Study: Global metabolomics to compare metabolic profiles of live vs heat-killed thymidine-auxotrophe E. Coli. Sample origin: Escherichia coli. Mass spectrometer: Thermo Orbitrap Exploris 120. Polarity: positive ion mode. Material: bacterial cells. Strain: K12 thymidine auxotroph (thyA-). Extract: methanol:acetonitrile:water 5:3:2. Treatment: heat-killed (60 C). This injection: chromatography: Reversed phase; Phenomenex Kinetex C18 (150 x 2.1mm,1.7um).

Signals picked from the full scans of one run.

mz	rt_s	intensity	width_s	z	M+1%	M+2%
226.180	176	9.1e4	2	-	-	-
228.196	176	7.0e4	2	-	-	-
133.033	176	8.0e4	1	-	-	-
452.395	176	3.7e4	3	-	-	-
672.526	176	5.4e4	2	-	-	-
142.134	176	5.0e4	3	-	-	-
129.122	176	4.6e4	4	-	-	-
158.092	176	3.9e4	5	-	-	-
87.092	177	3.5e5	3	-	-	-
100.014	177	5.7e4	3	-	-	-
127.106	177	4.4e4	5	-	-	-
527.371	177	4.4e4	3	-	-	-
725.625	177	2.6e5	19	-	-	-
727.631	177	1.7e5	19	-	-	-
636.424	177	7.0e4	4	-	-	-
221.151	177	4.5e4	18	-	-	-
145.979	177	3.5e4	6	-	-	-
628.500	177	1.2e5	2	1	29	-
175.098	177	1.1e5	2	-	-	-
97.076	178	5.8e5	10	-	-	-
122.071	178	3.7e5	7	-	-	-
136.087	178	2.9e5	5	-	-	-
138.103	178	2.4e5	5	-	-	-
115.087	178	9.2e4	10	-	-	-
110.522	178	8.4e4	4	-	-	-
117.066	178	4.8e4	17	-	-	-
176.952	178	3.5e4	7	-	-	-
744.596	178	3.9e4	16	-	-	-
698.256	178	3.9e4	10	-	-	-
222.171	178	3.7e4	5	-	-	-
584.474	178	1.3e5	2	1	37	-
681.344	178	7.5e4	2	-	-	-
753.489	178	6.4e4	8	1	51	-
374.218	178	4.4e4	4	-	-	-
676.388	178	4.2e4	1	-	-	-
719.605	178	9.2e4	12	1	57	-
76.835	178	8.7e4	18	-	-	-
173.082	178	3.6e4	4	-	-	-
76.723	179	2.0e5	20	-	-	-
724.621	179	1.1e5	18	-	-	-
722.614	179	8.1e4	19	-	-	-
693.516	179	7.3e4	12	-	-	-
717.598	179	6.9e4	16	1	62	-
394.230	179	6.9e4	12	-	-	-
133.033	179	6.0e4	1	-	-	-
311.126	179	4.2e4	6	-	-	-
111.023	179	4.0e4	4	-	-	-
369.297	179	3.6e4	4	-	-	-
716.595	179	3.6e4	20	-	-	-
99.512	179	8.4e5	19	-	-	-
540.447	179	1.7e5	2	1	35	-
748.534	179	7.1e4	8	-	-	-
545.403	179	4.0e4	2	-	-	-
228.196	179	7.5e4	2	-	-	-
243.135	179	4.4e4	15	-	-	-
736.481	179	4.3e4	29	-	-	-
244.191	179	4.2e4	3	-	-	-
197.103	179	3.7e4	7	-	-	-
202.109	180	1.4e5	8	-	-	-
175.098	180	1.2e5	3	-	-	-
154.117	180	5.1e4	7	-	-	-
142.134	180	4.9e4	4	-	-	-
214.109	180	4.4e4	2	-	-	-
174.090	180	4.2e4	8	-	-	-
549.488	180	3.6e4	14	-	-	-
496.421	180	2.0e5	2	1	27	-
501.376	180	1.0e5	2	-	-	-
218.104	180	4.0e4	2	-	-	-
187.098	180	3.6e4	4	-	-	-
745.600	180	8.2e4	17	-	-	-
621.411	180	6.4e4	5	-	-	-
133.033	180	4.6e4	1	-	-	-
452.395	181	1.2e5	2	1	29	-
457.350	181	1.1e5	2	-	-	-
723.618	181	2.3e5	18	-	-	-
616.455	181	8.6e4	5	1	33	-
408.368	181	7.0e4	2	-	-	-
714.214	181	7.4e4	4	-	-	-
585.413	181	4.8e4	5	-	-	-
746.603	181	4.6e4	16	-	-	-
79.029	181	3.7e4	10	-	-	-
413.324	182	7.3e4	3	-	-	-
715.591	182	5.4e4	14	-	-	-
133.033	182	4.8e4	2	-	-	-
716.523	182	7.4e5	18	-	-	-
607.395	182	7.3e4	4	-	-	-
373.717	182	6.5e4	13	-	-	-
749.613	182	6.2e4	17	-	-	-
364.342	182	4.9e4	2	-	-	-
115.050	182	1.5e5	2	-	-	-
721.611	182	1.2e5	20	-	-	-
203.104	182	3.6e4	9	-	-	-
393.206	183	2.3e5	2	1	23	-
760.487	183	9.9e4	13	1	42	-
802.459	183	8.3e4	23	1	52	-
640.195	183	6.4e4	6	-	-	-
369.298	183	5.2e4	3	-	-	-
743.593	183	5.1e4	15	-	-	-
586.932	183	4.6e4	8	-	-	-
144.978	183	3.8e4	10	-	-	-
717.526	183	3.2e5	18	-	-	-
415.188	183	2.1e5	2	1	19	-
735.662	183	6.5e4	11	1	51	-
426.218	183	5.3e4	10	-	-	-
647.429	183	4.4e4	6	-	-	-
427.267	183	4.1e4	21	-	-	-
734.471	183	4.3e5	23	1	43	-
747.607	183	9.7e4	19	1	24	-
301.075	183	8.4e4	6	-	-	-
353.230	183	7.4e4	4	-	-	-
79.166	183	6.6e4	18	-	-	-
675.518	183	4.0e4	9	-	-	-
113.519	183	3.9e4	5	-	-	-
395.220	183	3.7e5	2	1	15	39
140.068	183	3.3e5	2	-	-	-
738.505	183	2.7e5	18	1	41	-
110.522	183	7.8e4	6	-	-	-
82.945	183	4.2e4	19	-	-	-
649.371	184	1.2e5	2	1	44	-
411.168	184	5.6e4	5	-	-	-
411.119	184	4.6e4	7	-	-	-
194.140	185	1.4e5	7	-	-	-
133.033	185	4.4e4	3	-	-	-
343.131	185	1.9e5	5	1	21	-
660.309	185	1.5e5	8	-	-	-
566.176	185	4.3e4	2	-	-	-
519.308	185	3.6e4	2	-	-	-
406.329	185	9.9e4	3	1	25	-
730.523	185	5.5e4	12	-	-	-
123.092	185	3.8e4	15	-	-	-
422.324	185	1.6e5	2	1	27	-
187.981	185	5.2e4	65	-	-	-
382.205	185	5.1e4	2	-	-	-
380.209	186	1.5e5	2	-	-	-
146.048	186	3.5e4	18	-	-	-
99.055	186	9.6e5	3	1	4	-
126.103	186	6.6e5	3	1	7	-
101.071	186	5.4e5	3	-	-	-
101.035	186	3.3e5	4	-	-	-
123.079	186	2.6e5	3	-	-	-
140.118	186	1.5e5	5	-	-	-
129.066	186	1.5e5	2	-	-	-
131.082	186	1.1e5	4	-	-	-
142.098	186	1.1e5	3	-	-	-
128.118	187	7.5e5	3	-	-	-
87.092	187	4.4e5	3	-	-	-
155.129	187	2.0e5	2	-	-	-
169.145	187	1.4e5	5	-	-	-
113.107	187	1.4e5	3	-	-	-
119.082	187	7.1e4	2	-	-	-
142.134	187	6.0e4	4	-	-	-
222.171	187	4.7e4	7	-	-	-
158.092	187	4.2e4	13	-	-	-
210.171	187	3.9e4	9	-	-	-
182.140	187	3.8e4	8	-	-	-
130.098	187	3.7e4	14	-	-	-
168.132	187	3.6e4	1	-	-	-
698.255	187	3.6e4	6	-	-	-
806.576	187	5.4e4	8	-	-	-
661.312	187	5.0e4	6	-	-	-
811.532	187	4.2e4	9	-	-	-
586.430	188	5.6e4	13	-	-	-
715.215	188	4.4e4	8	1	66	-
373.717	188	3.6e4	4	-	-	-
374.882	188	4.4e4	16	-	-	-
588.908	188	7.6e4	7	-	-	-
569.385	188	5.3e4	6	-	-	-
133.033	188	4.8e4	4	-	-	-
733.519	189	4.4e4	2	2	72	-
240.903	189	3.7e4	16	-	-	-
539.391	189	1.8e5	10	1	45	-
589.410	189	5.9e4	12	-	-	-
665.437	189	4.7e4	8	-	-	-
711.505	190	7.3e4	1	2	70	-
674.497	190	7.2e4	6	1	37	-
362.926	190	1.4e5	13	-	-	-
144.985	190	5.8e4	2	-	-	-
195.123	190	4.3e4	33	-	-	-
515.413	190	2.5e5	11	1	34	-
689.493	190	1.1e5	2	2	52	-
714.503	190	6.9e4	3	-	-	-
679.453	190	5.8e4	4	-	-	-
410.856	190	4.6e4	11	-	-	-
686.542	190	4.4e4	2	-	-	-
457.287	190	4.1e4	2	-	-	-
89.008	190	3.6e4	4	-	-	-
208.021	190	3.6e4	5	-	-	-
691.970	190	5.1e4	2	-	-	-
586.932	191	3.6e4	2	-	-	-
226.951	191	9.5e5	2	-	-	-
532.440	191	5.8e5	11	1	34	-
692.521	191	2.1e5	5	-	-	-
306.895	191	1.1e5	12	-	-	-
553.370	191	7.9e4	8	-	-	-
342.337	191	7.9e4	2	-	-	-
505.254	191	4.2e4	28	-	-	-
667.479	191	1.1e5	2	2	105	-
642.515	191	8.5e4	2	1	37	-
669.957	191	5.2e4	2	2	69	-
182.022	191	4.0e4	6	-	-	-
354.895	191	3.6e4	13	-	-	-
175.098	191	1.9e5	6	-	-	-
214.109	191	6.3e4	2	-	-	-
173.082	191	5.3e4	12	-	-	-
156.113	191	3.7e4	12	-	-	-
99.092	192	1.2e5	5	-	-	-
133.033	192	5.7e4	1	-	-	-
553.390	192	2.2e5	13	-	-	-
645.466	192	1.7e5	2	2	54	-
326.877	192	1.1e5	16	-	-	-
628.195	193	5.0e5	2	1	54	33
633.151	193	1.8e5	2	1	43	32
531.408	193	9.9e4	9	1	32	-
598.489	193	9.4e4	2	1	41	-
647.944	193	8.3e4	2	2	54	-
656.227	193	7.2e4	2	1	54	-
560.471	193	2.2e5	10	1	38	-
692.522	193	1.8e5	2	-	-	-
208.891	193	3.9e4	18	-	-	-
227.955	193	3.7e4	22	-	-	-
128.118	193	5.7e5	2	1	5	-
623.453	193	2.4e5	2	2	63	-
175.098	193	1.8e5	2	-	-	-
430.914	193	1.0e5	13	-	-	-
352.898	193	9.0e4	12	-	-	-
554.393	193	8.3e4	10	-	-	-
245.151	193	5.7e4	20	-	-	-
119.082	193	4.6e4	7	-	-	-
191.093	193	4.2e4	15	-	-	-
222.171	193	3.8e4	4	-	-	-
129.102	193	3.8e4	4	-	-	-
625.930	193	1.2e5	2	2	65	-
243.942	193	5.8e4	13	-	-	-
133.033	193	5.7e4	3	-	-	-
308.890	193	4.1e4	14	-	-	-
75.100	193	3.9e4	3	-	-	-
320.864	193	3.8e4	12	-	-	-
576.466	193	3.8e4	11	-	-	-
554.463	194	1.3e5	2	-	-	-
110.522	194	6.4e4	5	-	-	-
640.195	194	4.4e4	5	-	-	-
342.869	194	3.7e4	9	-	-	-
488.872	194	3.7e4	13	-	-	-
122.097	194	6.8e5	8	-	-	-
471.105	194	4.7e5	2	1	21	58
172.115	194	3.1e5	2	-	-	-
601.440	194	2.3e5	2	2	68	-
481.329	194	1.4e5	2	-	-	-
603.918	194	1.1e5	2	2	68	-
455.218	194	1.0e5	17	-	-	-
503.311	194	7.4e4	4	-	-	-
420.885	194	7.1e4	13	-	-	-
296.866	194	5.0e4	11	-	-	-
498.901	194	4.9e4	12	-	-	-
510.437	194	1.1e5	2	1	22	-
204.088	194	5.9e4	3	-	-	-
186.077	194	3.8e4	5	-	-	-
131.082	195	1.1e5	3	-	-	-
515.393	195	4.4e4	2	-	-	-
100.014	195	3.6e4	13	-	-	-
581.904	195	1.3e5	2	2	70	-
471.366	195	8.0e4	2	-	-	-
316.848	195	6.4e4	15	-	-	-
698.256	195	3.7e4	15	1	51	-
579.427	195	2.7e5	2	2	55	-
175.098	195	1.6e5	2	-	-	-
466.410	195	8.6e4	2	-	-	-
688.370	195	5.0e4	3	1	43	-
432.238	196	4.6e5	21	-	-	-
422.384	196	5.0e4	2	-	-	-
427.339	196	4.0e4	2	-	-	-
557.413	196	2.8e5	2	2	65	-
433.241	197	1.3e5	19	-	-	-
559.891	197	1.3e5	2	2	74	-
168.113	197	4.6e4	12	-	-	-
383.313	197	3.9e4	3	-	-	-
864.618	197	3.8e4	8	1	63	-
535.400	197	2.7e5	2	2	50	-
284.295	197	1.7e5	2	1	20	-
456.221	197	4.1e4	15	-	-	-
175.098	198	2.0e5	6	-	-	-
537.878	198	1.5e5	2	2	50	-
164.043	198	8.4e4	3	-	-	-
214.109	198	7.5e4	7	-	-	-
220.156	198	7.5e4	2	-	-	-
183.088	198	5.0e4	4	-	-	-
178.134	198	4.2e4	2	-	-	-
183.160	198	3.6e4	6	-	-	-
232.156	198	3.6e4	5	-	-	-
125.084	198	3.5e4	2	-	-	-
154.117	198	3.5e4	10	-	-	-
210.171	198	3.5e4	3	-	-	-
144.984	198	5.1e4	2	-	-	-
869.573	198	4.1e4	6	-	-	-
133.033	198	3.7e4	2	-	-	-
235.167	198	5.4e4	14	-	-	-
383.352	198	3.7e4	1	-	-	-
513.387	198	2.0e5	2	2	59	-
650.476	198	3.5e4	11	-	-	-
467.205	199	1.5e5	3	1	23	-
515.865	199	1.1e5	2	2	70	-
405.210	199	8.4e4	16	-	-	-
310.310	199	5.4e4	3	-	-	-
158.092	200	4.3e4	3	-	-	-
108.518	200	3.6e4	5	-	-	-
491.374	200	1.3e5	2	2	77	-
493.852	200	1.1e5	2	2	50	-
228.008	200	7.9e4	68	-	-	-
133.033	200	4.0e4	2	-	-	-
493.122	200	3.9e4	8	-	-	-
732.538	200	3.7e4	5	-	-	-
404.207	200	3.4e5	21	-	-	-
425.135	200	9.7e4	11	-	-	-
415.106	200	4.0e4	4	-	-	-
357.147	200	2.8e5	9	1	19	-
388.184	200	9.2e4	17	-	-	-
101.509	200	3.9e4	6	-	-	-
110.071	201	8.9e5	3	-	-	-
471.838	201	8.0e4	2	-	-	-
469.361	201	5.9e4	3	2	76	-
737.370	201	9.0e5	2	1	44	9
760.446	201	6.6e5	2	1	47	11
783.425	201	2.4e5	2	1	49	-
81.380	201	8.3e4	2	-	-	-
845.463	201	4.0e4	2	-	-	-
715.388	201	3.7e4	2	-	-	-
81.930	201	3.7e4	2	-	-	-
642.471	201	3.6e4	9	-	-	-
753.344	202	5.2e4	2	-	-	-
110.522	202	4.5e4	4	-	-	-
97.076	202	6.9e5	3	-	-	-
135.079	203	8.0e4	8	-	-	-
126.103	203	5.6e5	4	-	-	-
128.118	203	5.3e5	2	1	6	-
101.035	203	4.6e5	5	-	-	-
129.066	203	2.1e5	5	-	-	-
115.050	203	1.8e5	6	-	-	-
131.082	203	1.5e5	3	-	-	-
142.098	203	1.1e5	6	-	-	-
211.119	203	4.0e4	3	-	-	-
158.092	203	3.8e4	7	-	-	-
101.071	204	6.3e5	4	-	-	-
148.087	204	1.1e5	7	-	-	-
170.092	204	9.3e4	6	-	-	-
128.082	204	8.6e4	5	-	-	-
103.087	204	8.4e4	4	-	-	-
229.120	204	8.1e4	4	-	-	-
219.135	204	7.5e4	2	-	-	-
243.135	204	5.5e4	2	-	-	-
162.103	204	4.6e4	32	-	-	-
146.048	204	3.9e4	18	-	-	-
192.124	204	2.4e5	4	-	-	-
175.098	204	2.2e5	2	-	-	-
177.113	204	2.1e5	5	-	-	-
179.129	204	1.6e5	3	-	-	-
167.093	204	1.4e5	5	-	-	-
206.140	204	1.3e5	4	-	-	-
166.097	204	1.2e5	6	-	-	-
208.156	204	1.0e5	2	-	-	-
181.145	204	9.8e4	2	-	-	-
180.124	204	9.6e4	6	-	-	-
216.124	204	9.4e4	2	-	-	-
181.108	204	8.0e4	4	-	-	-
193.145	204	6.9e4	13	-	-	-
164.101	204	6.2e4	2	-	-	-
222.171	204	5.0e4	8	-	-	-
174.077	204	4.8e4	20	-	-	-
221.151	204	4.6e4	22	-	-	-
166.117	204	3.9e4	3	-	-	-
272.162	204	3.7e4	11	-	-	-
143.082	204	3.7e4	11	-	-	-
182.140	204	3.6e4	5	-	-	-
210.171	204	3.5e4	2	-	-	-
86.079	204	9.1e4	8	-	-	-
108.518	204	3.5e4	3	-	-	-
122.097	205	6.6e5	5	-	-	-
204.088	206	4.3e4	9	-	-	-
175.098	207	2.2e5	1	-	-	-
243.136	207	6.5e4	5	-	-	-
211.119	207	4.7e4	4	-	-	-
129.122	207	4.7e4	3	-	-	-
163.098	207	8.5e5	3	-	-	-
149.082	207	3.7e5	2	-	-	-
136.087	207	3.6e5	9	-	-	-
123.079	207	3.5e5	9	-	-	-
179.093	207	3.0e5	3	-	-	-
190.109	207	2.1e5	5	-	-	-
202.109	207	1.9e5	3	-	-	-
138.066	207	1.5e5	10	-	-	-
120.056	207	1.5e5	19	-	-	-
204.124	207	1.4e5	5	-	-	-
109.076	207	1.4e5	10	-	-	-
200.093	207	1.3e5	8	-	-	-
98.072	207	1.3e5	9	-	-	-
152.082	207	1.2e5	5	-	-	-
160.074	207	1.1e5	2	-	-	-
189.113	207	1.0e5	2	-	-	-
209.103	207	9.7e4	2	-	-	-
231.135	207	9.2e4	5	-	-	-
229.120	207	9.0e4	5	-	-	-
